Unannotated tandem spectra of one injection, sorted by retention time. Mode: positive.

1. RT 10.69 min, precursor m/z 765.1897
765.191 / 100
762.515 / 4
762.015 / 7
761.769 / 6
737.503 / 3
555.373 / 3
526.347 / 4
497.322 / 5
468.308 / 5
447.298 / 5
439.279 / 4
438.290 / 5
389.254 / 4
381.239 / 4
226.958 / 3
175.137 / 6
117.096 / 7
87.050 / 4

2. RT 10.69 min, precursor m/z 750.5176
750.514 / 100
737.498 / 3
679.459 / 3
621.422 / 3
563.376 / 3
505.336 / 4
496.836 / 3
496.338 / 4
475.308 / 4
453.299 / 3
447.292 / 3
446.288 / 5
417.268 / 4
233.181 / 3
175.138 / 3
117.098 / 4
99.086 / 4
87.051 / 3

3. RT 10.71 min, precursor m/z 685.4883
682.464 / 42
681.968 / 46
679.462 / 99
621.424 / 86
563.377 / 78
525.356 / 45
505.336 / 75
496.834 / 44
496.334 / 67
467.314 / 86
447.296 / 100
438.794 / 48
438.291 / 85
409.270 / 91
389.256 / 81
380.250 / 61
175.137 / 62
117.097 / 64

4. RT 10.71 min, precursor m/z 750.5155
750.515 / 100
737.510 / 3
679.461 / 3
563.378 / 3
562.377 / 3
533.351 / 3
504.331 / 3
496.331 / 3
475.308 / 4
467.316 / 3
447.295 / 4
446.287 / 3
438.293 / 3
389.255 / 3
388.250 / 3
371.244 / 3
175.136 / 3
117.097 / 4

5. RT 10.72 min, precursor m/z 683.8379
681.966 / 31
681.715 / 55
681.465 / 100
681.216 / 89
680.963 / 70
679.462 / 36
621.419 / 44
563.378 / 40
505.337 / 36
496.333 / 29
467.310 / 38
447.295 / 46
438.289 / 44
409.270 / 37
389.255 / 41
380.250 / 32
175.138 / 25
117.096 / 24

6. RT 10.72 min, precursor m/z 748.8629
737.497 / 61
701.819 / 51
695.465 / 65
679.456 / 64
621.416 / 82
579.375 / 51
563.378 / 64
533.351 / 91
505.337 / 84
475.314 / 55
447.292 / 73
446.288 / 93
438.291 / 72
389.253 / 59
175.140 / 62
157.127 / 56
117.095 / 100
99.087 / 57

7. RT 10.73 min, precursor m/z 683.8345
681.713 / 45
681.464 / 94
681.216 / 100
680.963 / 63
679.461 / 48
621.419 / 41
563.377 / 37
525.355 / 33
505.337 / 40
496.331 / 37
467.812 / 27
467.311 / 53
447.294 / 50
438.290 / 47
409.270 / 38
389.252 / 37
380.249 / 35
117.096 / 32

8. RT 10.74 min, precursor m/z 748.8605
746.510 / 56
745.838 / 53
745.506 / 62
737.504 / 58
679.460 / 57
563.376 / 57
562.373 / 78
505.329 / 61
504.330 / 62
475.310 / 74
447.292 / 62
446.288 / 66
438.292 / 67
417.269 / 54
389.253 / 61
175.138 / 55
117.097 / 100
99.087 / 65

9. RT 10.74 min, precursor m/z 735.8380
735.837 / 100
679.458 / 5
554.378 / 3
525.353 / 4
505.339 / 4
496.331 / 4
467.309 / 7
453.294 / 5
447.297 / 5
438.289 / 5
424.273 / 6
419.262 / 3
409.271 / 5
380.250 / 4
366.233 / 4
226.956 / 5
175.137 / 4
117.096 / 5

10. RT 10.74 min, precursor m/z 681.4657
681.463 / 100
679.460 / 54
621.418 / 41
563.379 / 43
525.352 / 40
505.337 / 42
496.331 / 40
467.815 / 26
467.312 / 48
447.293 / 56
438.792 / 26
438.291 / 54
409.270 / 43
389.254 / 51
380.248 / 39
186.128 / 20
175.137 / 32
117.096 / 40

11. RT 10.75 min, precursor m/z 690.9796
688.477 / 11
688.141 / 24
687.807 / 68
687.473 / 100
687.140 / 22

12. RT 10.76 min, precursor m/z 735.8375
735.839 / 100
679.459 / 4
569.378 / 4
563.380 / 3
540.359 / 4
535.349 / 3
511.340 / 4
496.332 / 5
482.316 / 3
477.306 / 3
467.310 / 4
453.296 / 4
447.298 / 5
438.291 / 5
424.274 / 5
395.255 / 4
389.250 / 3
117.096 / 4

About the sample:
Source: Mus musculus
Mass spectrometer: impact
Preparation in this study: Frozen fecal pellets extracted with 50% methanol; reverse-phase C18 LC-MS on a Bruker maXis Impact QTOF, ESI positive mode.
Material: feces
Method: LC-MS C18 positive ESI, maXis Impact
Time: day 14 post-infection
Extract: 50% methanol
Infection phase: post
Latitude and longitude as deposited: 32.84 N, 117.26 W
Treatment: Trypanosoma cruzi infection (CL+Luc)
Health: Chagas disease (infected)
